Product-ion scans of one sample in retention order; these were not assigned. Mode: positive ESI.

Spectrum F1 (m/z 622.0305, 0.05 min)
strong (>30%): 622.029
medium (5-30%): 540.001 477.989
weak (<5%): 558.027 475.991 455.977 415.970 413.982 540.993 393.970

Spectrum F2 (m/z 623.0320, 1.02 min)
strong (>30%): 540.005 623.031 477.989 558.015
medium (5-30%): 393.970 475.993 455.986 413.976 415.971 541.009

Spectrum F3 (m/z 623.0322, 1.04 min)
strong (>30%): 540.007 623.033 477.990 558.018
medium (5-30%): 475.994 393.970 455.987 415.972 413.978 331.955

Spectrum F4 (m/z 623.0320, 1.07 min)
strong (>30%): 540.006 623.032 477.988 558.017
medium (5-30%): 475.992 393.969 455.985 413.975 415.971 541.008

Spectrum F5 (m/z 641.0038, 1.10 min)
strong (>30%): 602.023
medium (5-30%): 517.991 539.997 582.030 324.938 221.116 385.241 623.057 619.954 301.142

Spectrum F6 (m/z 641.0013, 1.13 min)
strong (>30%): 602.020
medium (5-30%): 641.005 603.039 539.997 477.970 603.006 364.220 393.970 581.144 476.888

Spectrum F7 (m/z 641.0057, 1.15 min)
strong (>30%): 602.016
medium (5-30%): 603.030 582.013 627.109 353.961 381.052 291.077 430.855 602.927

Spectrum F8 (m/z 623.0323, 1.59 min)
strong (>30%): 540.006 623.032 477.989 558.016
medium (5-30%): 393.970 475.993 455.988 413.975 415.971 331.953

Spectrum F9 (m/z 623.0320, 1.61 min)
strong (>30%): 623.032 540.006 477.988 558.016
medium (5-30%): 475.994 393.969 455.987 413.977 415.972 541.010

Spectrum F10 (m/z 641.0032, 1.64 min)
strong (>30%): 602.028
medium (5-30%): 603.044 640.999 604.037 582.021 526.281 362.024 332.031 393.978 209.046

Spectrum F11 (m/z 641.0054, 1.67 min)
strong (>30%): 602.017
medium (5-30%): 641.009 540.004 603.026 604.038 118.013 313.135 283.942 302.033 415.987

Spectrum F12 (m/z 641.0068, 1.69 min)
strong (>30%): 602.021 603.017
medium (5-30%): 455.986 540.004 582.020 637.970 388.121 533.955 158.008 196.952

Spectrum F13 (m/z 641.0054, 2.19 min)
strong (>30%): 602.022
medium (5-30%): 641.007 603.026 539.999 453.988 440.093 334.853 416.280 423.030 213.134

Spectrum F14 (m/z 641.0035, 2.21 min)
strong (>30%): 602.018
medium (5-30%): 603.029 540.006 582.021 640.997 601.954 330.996 401.177 463.204 237.132

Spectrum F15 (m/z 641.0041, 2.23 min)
strong (>30%): 602.021 603.020
medium (5-30%): 641.000 582.021 597.959 604.005 508.235 512.062 520.017 601.906

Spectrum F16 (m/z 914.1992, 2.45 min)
strong (>30%): 293.171 644.013 291.157
medium (5-30%): 294.178 295.194 295.147 291.120 744.684 311.181 625.436

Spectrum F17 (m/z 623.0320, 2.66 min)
strong (>30%): 540.006 623.032 477.989 558.016
medium (5-30%): 475.993 393.970 455.987 415.972 413.976 541.009

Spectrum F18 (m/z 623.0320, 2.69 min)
strong (>30%): 540.005 623.031 477.988 558.016
medium (5-30%): 475.993 393.969 455.986 415.971 413.975 541.008

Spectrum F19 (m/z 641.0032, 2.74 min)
strong (>30%): 602.026
medium (5-30%): 640.994 603.020 622.028 582.008 297.162 311.126 270.972 439.147 205.101

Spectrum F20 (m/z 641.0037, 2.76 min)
strong (>30%): 602.027 641.012
medium (5-30%): 603.022 582.013 213.123 561.997 622.155 622.278 529.144 285.115

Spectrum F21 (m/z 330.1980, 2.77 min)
strong (>30%): 171.150 199.144
medium (5-30%): 116.112 231.175 173.133 110.079 166.066 138.069 261.138 185.164

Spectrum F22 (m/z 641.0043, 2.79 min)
strong (>30%): 602.020
medium (5-30%): 215.142 341.200 641.005 355.119 603.032 582.025 310.170 373.157 190.049

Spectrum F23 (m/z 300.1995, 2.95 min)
strong (>30%): 202.109 216.123 102.096
medium (5-30%): 145.052 123.122 203.106 239.087 189.124 175.116 159.070

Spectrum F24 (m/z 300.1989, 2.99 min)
strong (>30%): 202.108 216.126 102.096 177.094
medium (5-30%): 149.062 123.119 143.123 159.069 217.128 245.150

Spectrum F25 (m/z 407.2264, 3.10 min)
strong (>30%): 166.052 230.128 152.111 231.116 120.085
medium (5-30%): 204.066 186.093 405.194 248.143 232.117

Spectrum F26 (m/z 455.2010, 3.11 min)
strong (>30%): 178.088 296.112 132.085
medium (5-30%): 278.104 297.117 179.090 200.141 120.087 228.135 119.038

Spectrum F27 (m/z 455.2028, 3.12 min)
strong (>30%): 178.088 296.115 132.085
medium (5-30%): 105.075 250.110 297.116 278.105 211.100 225.115 279.105

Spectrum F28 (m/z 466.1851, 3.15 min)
strong (>30%): 193.030 211.039 131.049 199.073
medium (5-30%): 259.037 109.107 127.115 253.156 147.023 391.152

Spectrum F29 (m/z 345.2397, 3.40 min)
strong (>30%): 114.132
medium (5-30%): 175.121 120.084 115.134 185.099 187.147 261.157 233.170 157.070 137.056

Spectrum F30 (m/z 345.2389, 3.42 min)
strong (>30%): 114.132 233.164
medium (5-30%): 173.130 175.120 120.086 288.202 146.121 185.102 211.108 261.157

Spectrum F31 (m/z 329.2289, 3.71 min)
strong (>30%): 329.230
medium (5-30%): 197.138 267.139 107.091 117.073 159.119 213.127 189.092 313.190 177.128

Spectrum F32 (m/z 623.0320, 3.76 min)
strong (>30%): 540.006 623.033 477.989 558.016
medium (5-30%): 393.970 475.994 455.987 415.972 413.977 331.953

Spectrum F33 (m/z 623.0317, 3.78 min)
strong (>30%): 540.005 623.031 477.988 558.016
medium (5-30%): 475.993 455.986 393.969 415.971 413.976 331.953

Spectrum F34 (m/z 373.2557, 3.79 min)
strong (>30%): 373.255
medium (5-30%): 239.114 371.181 309.963
weak (<5%): 247.936 163.108 257.126 228.197 146.091 175.158

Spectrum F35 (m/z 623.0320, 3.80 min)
strong (>30%): 540.006 623.032 477.989 558.016
medium (5-30%): 393.970 475.993 455.987 413.976 415.972 541.009

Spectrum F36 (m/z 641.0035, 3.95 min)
strong (>30%): 602.022
medium (5-30%): 641.010 622.027 165.093 114.062 336.947 163.078 582.014 261.148 140.083

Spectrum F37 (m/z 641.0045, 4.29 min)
strong (>30%): 602.031 603.022
medium (5-30%): 641.005 201.122 287.065 540.000 97.039 241.099 517.977 622.018

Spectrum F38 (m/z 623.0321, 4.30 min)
strong (>30%): 540.006 623.032 477.990 558.016
medium (5-30%): 475.994 393.970 455.986 415.972 413.976 331.954

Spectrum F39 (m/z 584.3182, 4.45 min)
strong (>30%): 184.075
medium (5-30%): 558.017 424.206 185.080 104.113 496.240 256.098 312.118
weak (<5%): 422.228 258.107

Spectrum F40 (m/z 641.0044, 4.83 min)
strong (>30%): 602.024
medium (5-30%): 622.043 603.017 496.449 540.016 370.168 447.166 187.109 357.201 310.002

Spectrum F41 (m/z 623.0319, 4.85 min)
strong (>30%): 540.006 623.033 477.990 558.017
medium (5-30%): 475.994 393.969 455.988 413.977 415.973 541.010

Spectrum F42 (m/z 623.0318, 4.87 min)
strong (>30%): 540.005 623.032 477.988 558.016
medium (5-30%): 475.993 393.970 455.987 415.971 413.976 331.954

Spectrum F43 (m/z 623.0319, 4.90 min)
strong (>30%): 540.005 623.032 477.989 558.017
medium (5-30%): 475.993 393.969 455.986 415.973 413.976 331.953

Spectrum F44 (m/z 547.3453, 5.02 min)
strong (>30%): 547.346 529.334 363.162
medium (5-30%): 364.164 530.331 305.158 119.055 545.282 513.322 241.205

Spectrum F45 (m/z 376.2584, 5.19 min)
strong (>30%): 376.258 302.186
medium (5-30%): 292.201 209.129 293.186 275.176 218.129 303.190
weak (<5%): 208.145 358.247

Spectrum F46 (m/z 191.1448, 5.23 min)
strong (>30%): 107.054 121.069 146.077
medium (5-30%): 133.067 161.098 132.059 131.051 105.075 108.057 128.065

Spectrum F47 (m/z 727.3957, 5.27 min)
strong (>30%): 247.086 229.075 273.102
medium (5-30%): 259.087 217.076 255.091 271.086 231.092 211.066 283.086

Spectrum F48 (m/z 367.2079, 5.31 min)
strong (>30%): 207.100
medium (5-30%): 224.126 279.118 333.203 170.119 221.120 208.101 246.128 233.114
weak (<5%): 220.106

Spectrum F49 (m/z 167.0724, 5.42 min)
strong (>30%): 121.034 95.056 123.048
medium (5-30%): 111.049 151.076 122.035 122.080 123.095 139.044 105.079

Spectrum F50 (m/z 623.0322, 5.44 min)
strong (>30%): 540.006 623.032 477.989 558.017
medium (5-30%): 393.970 475.993 455.988 413.977 415.974 331.953

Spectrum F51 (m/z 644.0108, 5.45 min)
strong (>30%): 331.188 335.219
medium (5-30%): 332.189 644.011
weak (<5%): 602.041 365.143 269.190 363.219 369.184 120.085

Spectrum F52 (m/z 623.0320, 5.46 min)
strong (>30%): 540.006 623.031 477.989 558.016
medium (5-30%): 475.993 393.970 455.987 413.977 415.971 541.006

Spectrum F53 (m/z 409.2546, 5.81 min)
strong (>30%): 281.135
medium (5-30%): 321.170 169.051 156.042 247.078 257.108 183.069 211.098 245.110 343.189

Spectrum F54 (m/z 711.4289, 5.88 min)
strong (>30%): 367.205 221.115 195.098 251.126
medium (5-30%): 368.207 191.106 233.117 207.106 279.117 234.118

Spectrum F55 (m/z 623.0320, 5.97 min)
strong (>30%): 540.006 623.032 477.989 558.017
medium (5-30%): 393.970 455.986 475.993 413.976 415.971 331.953

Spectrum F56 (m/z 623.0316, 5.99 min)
strong (>30%): 540.005 623.031 477.988 558.015
medium (5-30%): 393.971 475.993 455.987 413.976 415.972 331.953

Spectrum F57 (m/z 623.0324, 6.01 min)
strong (>30%): 623.031 540.005 477.987 558.016
medium (5-30%): 393.970 475.994 455.987 413.976 415.971 331.953

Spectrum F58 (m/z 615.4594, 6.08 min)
strong (>30%): 319.225
medium (5-30%): 320.224 301.211
weak (<5%): 321.227

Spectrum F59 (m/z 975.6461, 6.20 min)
strong (>30%): 351.183 247.086 369.194 259.086
medium (5-30%): 333.173 352.186 229.077 241.076 370.196 395.174

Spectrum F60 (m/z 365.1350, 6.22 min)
strong (>30%): 365.135
medium (5-30%): 243.104 184.071 307.140
weak (<5%): 153.095 208.209 161.137 193.129 308.155 220.197

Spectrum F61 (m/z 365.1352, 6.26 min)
strong (>30%): 365.135
medium (5-30%): 184.076 244.103 243.098 336.075 275.112 193.053 208.113 216.033 105.037

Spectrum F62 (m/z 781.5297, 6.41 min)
strong (>30%): 184.075 781.529
weak (<5%): 185.076 125.006

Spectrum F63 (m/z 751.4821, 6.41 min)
strong (>30%): 751.482
weak (<5%): 693.474 133.090 562.329 583.294 377.205 175.095 209.154 335.143 95.088

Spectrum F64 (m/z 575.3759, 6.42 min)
strong (>30%): 575.376
medium (5-30%): 407.187 517.369
weak (<5%): 349.184 408.196 518.371 301.131 409.210 298.244 350.187

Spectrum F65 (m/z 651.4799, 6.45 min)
strong (>30%): 337.235 177.127
medium (5-30%): 338.239 319.224 195.137 166.099 195.101 178.131 207.100
weak (<5%): 649.450

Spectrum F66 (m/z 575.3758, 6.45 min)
strong (>30%): 575.376
medium (5-30%): 407.189 517.371
weak (<5%): 408.192 518.378 349.179 97.106

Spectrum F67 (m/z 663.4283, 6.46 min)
strong (>30%): 663.427
medium (5-30%): 247.087 353.199 371.211 229.069
weak (<5%): 605.437 195.101 349.136 622.026 495.236

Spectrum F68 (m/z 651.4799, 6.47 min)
strong (>30%): 337.234 177.127
medium (5-30%): 195.137 207.100 338.237 319.224 195.101 166.099 335.217 178.130

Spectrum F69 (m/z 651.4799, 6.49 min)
strong (>30%): 207.100
medium (5-30%): 337.234 208.104 338.237

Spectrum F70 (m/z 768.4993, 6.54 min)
strong (>30%): 282.180 184.076 395.265
medium (5-30%): 197.131 169.136 768.497 523.321 283.185 393.203 357.212

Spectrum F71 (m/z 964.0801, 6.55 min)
strong (>30%): 790.481 791.485 440.250 355.197
medium (5-30%): 653.362 738.406 739.426 769.508 374.240 654.364

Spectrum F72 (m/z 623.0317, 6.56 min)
strong (>30%): 540.005 623.032 477.988 558.016
medium (5-30%): 475.993 455.987 393.969 413.976 415.971 541.007

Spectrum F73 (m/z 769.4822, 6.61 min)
strong (>30%): 282.181 184.076 197.132
medium (5-30%): 769.482 395.268 524.300 467.356 367.272 169.132 767.456

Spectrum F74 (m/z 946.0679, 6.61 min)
strong (>30%): 769.491 770.485 837.489 341.182 752.426 667.381 454.260
medium (5-30%): 395.270 282.183 768.508

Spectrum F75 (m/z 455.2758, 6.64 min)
strong (>30%): 455.276
medium (5-30%): 173.133 169.111 452.515 165.126 176.123 363.239 343.224 318.167 197.090

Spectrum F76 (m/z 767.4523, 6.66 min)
strong (>30%): 184.075 282.183 263.132 467.312
medium (5-30%): 207.101 767.453 333.204 607.337 197.129 389.223

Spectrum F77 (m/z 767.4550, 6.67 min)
strong (>30%): 184.075 607.348 263.125 573.336 767.456 461.258 608.345 209.118 333.199 467.308

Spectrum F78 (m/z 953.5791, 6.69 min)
strong (>30%): 769.483 770.485 440.248 738.416
medium (5-30%): 653.363 355.197 739.417 851.498 395.264 654.368

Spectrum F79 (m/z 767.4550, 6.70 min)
strong (>30%): 184.076 461.247 282.182 447.232 607.347 573.336 767.460
medium (5-30%): 445.254 587.361 462.252

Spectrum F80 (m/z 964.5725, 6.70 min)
strong (>30%): 791.463 792.466 738.414 440.251
medium (5-30%): 355.197 653.364 739.418 769.483 851.499 793.466

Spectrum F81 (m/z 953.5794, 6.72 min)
strong (>30%): 769.482 440.249 770.486 738.417
medium (5-30%): 653.365 355.199 282.181 739.416 851.494 441.251

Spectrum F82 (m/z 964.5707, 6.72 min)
strong (>30%): 791.461 440.249 792.467 738.414
medium (5-30%): 355.194 769.479 653.357 851.501 739.427 441.247

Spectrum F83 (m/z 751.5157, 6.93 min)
strong (>30%): 751.517
weak (<5%): 315.166 184.076 694.523 570.520 579.481 577.331 505.288 632.316 195.008

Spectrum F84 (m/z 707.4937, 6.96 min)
strong (>30%): 707.495 184.075
medium (5-30%): 235.128
weak (<5%): 185.078 219.102 597.268 236.137 578.412 637.321 377.247

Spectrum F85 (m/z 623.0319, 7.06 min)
strong (>30%): 540.005 623.032 477.989 558.017
medium (5-30%): 475.992 393.969 455.987 413.977 415.970 541.009

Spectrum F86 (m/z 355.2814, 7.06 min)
strong (>30%): 355.278
medium (5-30%): 336.367
weak (<5%): 184.071 338.376 231.144 147.090 105.070 135.075 234.102 137.066

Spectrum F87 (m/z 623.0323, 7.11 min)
strong (>30%): 540.006 623.033 477.989 558.016
medium (5-30%): 475.993 393.970 455.988 415.972 413.978 541.009

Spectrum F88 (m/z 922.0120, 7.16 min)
strong (>30%): 922.014
medium (5-30%): 298.347 149.100
weak (<5%): 247.134 391.212 215.120 589.335 499.332 146.981 398.985

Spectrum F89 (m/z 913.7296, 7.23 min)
strong (>30%): 411.360 191.181 203.181 439.354
medium (5-30%): 249.187 440.359 412.361 247.172 205.191 192.182

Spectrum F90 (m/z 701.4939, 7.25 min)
strong (>30%): 184.074 701.497
medium (5-30%): 185.075 653.504 652.492 165.096 133.087 336.194 282.281 123.121

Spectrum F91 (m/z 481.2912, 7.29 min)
strong (>30%): 481.291 355.223
medium (5-30%): 356.225
weak (<5%): 373.228

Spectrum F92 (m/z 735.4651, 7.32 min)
strong (>30%): 184.075
medium (5-30%): 647.375 487.267 185.077 335.217 501.283 447.229 648.383 463.273 223.132

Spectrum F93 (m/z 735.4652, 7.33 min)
strong (>30%): 184.075
medium (5-30%): 647.372 487.265 447.238 501.276 463.263 335.219 648.377 263.124 391.248

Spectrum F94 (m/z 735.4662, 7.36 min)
strong (>30%): 184.075
medium (5-30%): 487.265 335.219 647.381 423.234 575.356 501.282 435.234 447.231 263.123

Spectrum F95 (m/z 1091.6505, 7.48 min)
strong (>30%): 1091.656 933.553 1089.648 613.323
medium (5-30%): 589.331 773.448 1057.651 587.351 771.464 971.574

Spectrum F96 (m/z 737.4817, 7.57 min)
strong (>30%): 184.075 577.371 263.127
medium (5-30%): 423.239 435.233 447.234 737.482 573.347 335.145 407.242

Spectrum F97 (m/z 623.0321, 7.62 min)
strong (>30%): 540.005 623.032 477.988 558.016
medium (5-30%): 475.993 393.969 455.987 415.973 413.977 331.954

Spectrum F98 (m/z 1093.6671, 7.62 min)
strong (>30%): 1093.663
medium (5-30%): 933.575 1091.648 773.446 389.231 333.194 489.243 555.328 1005.576 627.372

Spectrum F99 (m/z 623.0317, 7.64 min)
strong (>30%): 540.005 623.032 477.988 558.016
medium (5-30%): 475.993 393.969 455.986 415.971 413.977 541.008

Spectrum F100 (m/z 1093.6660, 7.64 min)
strong (>30%): 1093.668
medium (5-30%): 933.556 934.567 589.331 1091.646 1005.592 555.337 587.348 389.229 333.202

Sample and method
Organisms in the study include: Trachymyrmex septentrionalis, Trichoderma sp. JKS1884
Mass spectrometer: maXis
Treatment: PBS control
Time: day 4
Material: fungus garden
Extract: dichloromethane:methanol 2:1
Project: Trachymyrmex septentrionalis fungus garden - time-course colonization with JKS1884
